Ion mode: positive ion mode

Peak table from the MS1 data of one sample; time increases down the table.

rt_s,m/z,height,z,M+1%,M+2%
979,492.459,3.3e1,-,-,-
979,145.954,1.9e1,-,-,-
979,530.852,1.5e1,-,-,-
980,526.529,6.3e1,1,50,-
980,586.536,6.1e1,-,-,-
980,686.655,4.5e1,-,-,-
980,520.486,4.5e1,-,-,-
980,597.602,4.5e1,-,-,-
980,528.546,3.1e1,-,-,-
980,760.763,2.4e1,-,-,-
980,534.498,7.3e1,-,-,-
980,601.547,4.1e1,-,-,-
980,661.650,3.7e1,-,-,-
980,521.483,3.2e1,-,-,-
980,730.697,3.1e1,-,-,-
980,464.411,1.5e1,-,-,-
980,113.013,1.2e1,-,-,-
981,609.609,6.1e1,-,-,-
981,692.696,5.3e1,-,-,-
981,413.278,4.0e1,-,-,-
981,598.610,3.6e1,-,-,-
981,143.960,3.4e1,-,-,-
981,482.465,3.3e1,-,-,-
981,182.967,2.1e1,-,-,-
981,700.675,4.1e1,-,-,-
981,770.850,2.0e1,-,-,-
981,625.540,1.9e1,-,-,-
981,454.429,1.8e1,-,-,-
982,614.560,6.4e1,-,-,-
982,506.472,3.7e1,-,-,-
982,401.931,1.6e1,-,-,-
982,607.592,7.2e1,-,-,-
982,496.485,5.3e1,-,-,-
982,633.598,4.5e1,-,-,-
982,706.716,3.6e1,-,-,-
982,338.347,3.3e1,-,-,-
982,566.882,2.8e1,-,-,-
982,500.513,2.5e1,-,-,-
982,515.538,1.3e1,-,-,-
983,560.515,6.3e1,-,-,-
